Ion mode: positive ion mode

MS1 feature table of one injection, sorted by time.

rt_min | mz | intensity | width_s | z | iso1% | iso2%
0.60 | 295.057 | 1.9e4 | 1 | - | - | -
0.60 | 138.668 | 1.8e4 | 2 | - | - | -
0.60 | 156.017 | 1.7e4 | 3 | 2 | 15 | -
0.60 | 120.017 | 1.4e4 | 3 | 1 | 8 | -
0.60 | 236.967 | 1.3e4 | 2 | - | - | -
0.60 | 224.036 | 1.1e4 | 2 | - | - | -
0.60 | 341.057 | 1.1e4 | 2 | 1 | 28 | -
0.60 | 327.000 | 8.8e3 | 2 | - | - | -
0.60 | 94.038 | 8.1e3 | 3 | - | - | -
0.60 | 138.779 | 7.4e3 | 2 | - | - | -
0.60 | 375.022 | 6.2e3 | 3 | - | - | -
0.60 | 216.017 | 6.2e3 | 3 | - | - | -
0.60 | 393.019 | 5.4e3 | 2 | 1 | 26 | -
0.61 | 237.986 | 2.4e4 | 3 | - | - | -
0.61 | 117.517 | 1.1e4 | 3 | - | - | -
0.61 | 160.027 | 9.8e3 | 3 | - | - | -
0.61 | 239.006 | 8.7e3 | 3 | - | - | -
0.61 | 87.997 | 6.6e3 | 3 | - | - | -
0.61 | 108.511 | 9.5e3 | 3 | - | - | -
0.63 | 347.021 | 5.7e3 | 3 | - | - | -
0.64 | 136.929 | 1.3e4 | 16 | - | - | -
0.64 | 404.014 | 6.5e3 | 3 | - | - | -
0.64 | 110.006 | 1.9e4 | 2 | - | - | -
0.64 | 229.149 | 8.8e3 | 3 | - | - | -
0.65 | 236.070 | 1.2e4 | 3 | - | - | -
0.65 | 215.092 | 5.9e3 | 3 | - | - | -
0.67 | 282.119 | 3.6e4 | 3 | 1 | 13 | -
0.67 | 150.074 | 1.2e4 | 3 | - | - | -
0.67 | 279.089 | 6.0e3 | 6 | - | - | -
0.68 | 258.028 | 6.5e3 | 3 | - | - | -
0.68 | 236.992 | 3.3e4 | 4 | - | - | -
0.68 | 84.042 | 1.2e4 | 3 | - | - | -
0.68 | 121.988 | 6.2e3 | 3 | - | - | -
0.68 | 91.015 | 5.7e3 | 4 | - | - | -
0.68 | 449.069 | 5.5e3 | 3 | - | - | -
0.68 | 487.015 | 5.3e3 | 2 | - | - | -
0.68 | 338.042 | 5.2e3 | 1 | - | - | -
0.69 | 136.011 | 3.4e4 | 3 | - | - | -
0.69 | 110.032 | 2.1e4 | 2 | - | - | -
0.69 | 297.038 | 1.7e4 | 3 | - | - | -
0.69 | 232.010 | 1.7e4 | 3 | - | - | -
0.69 | 320.027 | 1.6e4 | 2 | - | - | -
0.69 | 273.038 | 1.3e4 | 4 | - | - | -
0.69 | 167.994 | 1.3e4 | 3 | - | - | -
0.69 | 227.032 | 1.3e4 | 4 | - | - | -
0.69 | 229.973 | 9.0e3 | 4 | - | - | -
0.69 | 255.023 | 7.8e3 | 3 | - | - | -
0.69 | 366.032 | 7.2e3 | 3 | 1 | 23 | -
0.69 | 426.080 | 7.0e3 | 2 | - | - | -
0.69 | 139.998 | 6.4e3 | 2 | - | - | -
0.69 | 395.010 | 6.2e3 | 3 | - | - | -
0.69 | 487.020 | 5.9e3 | 3 | - | - | -
0.69 | 250.025 | 5.9e3 | 3 | - | - | -
0.69 | 315.048 | 5.9e3 | 3 | - | - | -
0.69 | 327.065 | 5.4e3 | 3 | 1 | 21 | -
0.69 | 239.047 | 5.3e3 | 4 | 1 | 21 | -
0.69 | 265.970 | 5.1e3 | 4 | - | - | -
0.70 | 343.040 | 1.1e4 | 2 | - | - | -
0.70 | 209.020 | 1.1e4 | 3 | - | - | -
0.70 | 198.022 | 8.2e3 | 4 | - | - | -
0.70 | 349.069 | 7.9e3 | 4 | - | - | -
0.71 | 241.153 | 5.5e3 | 5 | 1 | 16 | -
0.74 | 165.044 | 5.2e3 | 5 | 2 | 21 | -
0.75 | 215.092 | 6.5e3 | 2 | - | - | -
0.76 | 141.956 | 2.7e4 | 27 | - | - | -
0.76 | 255.942 | 5.3e3 | 6 | - | - | -
0.77 | 203.032 | 5.2e3 | 5 | - | - | -
0.78 | 130.964 | 1.3e4 | 25 | - | - | -
0.79 | 79.016 | 5.1e3 | 22 | - | - | -
0.79 | 118.120 | 5.5e3 | 12 | - | - | -
0.80 | 206.045 | 1.2e4 | 5 | - | - | -
0.80 | 298.041 | 6.6e3 | 14 | - | - | -
0.81 | 180.539 | 6.4e3 | 6 | - | - | -
0.81 | 171.532 | 3.0e4 | 6 | 2 | 14 | -
0.81 | 380.995 | 1.1e4 | 6 | - | - | -
0.81 | 210.016 | 9.4e3 | 6 | 1 | 10 | -
0.81 | 196.984 | 9.3e3 | 6 | 1 | 12 | -
0.81 | 279.092 | 6.5e3 | 9 | - | - | -
0.82 | 113.032 | 4.9e4 | 6 | - | - | -
0.82 | 330.032 | 1.3e4 | 6 | - | - | -
0.82 | 261.054 | 3.7e4 | 7 | 1 | 9 | -
0.82 | 162.526 | 2.3e4 | 6 | - | - | -
0.82 | 346.016 | 1.4e4 | 5 | - | - | -
0.82 | 181.023 | 7.0e3 | 4 | - | - | -
0.82 | 412.980 | 6.2e3 | 6 | - | - | -
0.83 | 192.006 | 1.3e4 | 6 | - | - | -
0.83 | 347.036 | 1.1e4 | 6 | - | - | -
0.83 | 152.053 | 2.5e4 | 9 | - | - | -
0.83 | 313.048 | 2.1e4 | 6 | 1 | 23 | 17
0.83 | 264.048 | 2.1e4 | 5 | 2 | 21 | -
0.83 | 203.005 | 1.8e4 | 4 | - | - | -
0.84 | 151.021 | 5.1e3 | 5 | - | - | -
0.84 | 590.088 | 5.1e3 | 5 | 1 | 28 | -
0.84 | 405.056 | 1.3e4 | 4 | 2 | 28 | -
0.84 | 573.097 | 9.3e3 | 4 | 1 | 28 | -
0.84 | 386.081 | 5.3e3 | 4 | 2 | 43 | -
0.84 | 251.081 | 5.0e3 | 5 | - | - | -
0.85 | 373.559 | 5.2e3 | 3 | 2 | 42 | -
0.85 | 464.095 | 2.3e4 | 3 | 1 | 18 | 4
0.85 | 283.020 | 1.5e4 | 6 | - | - | -
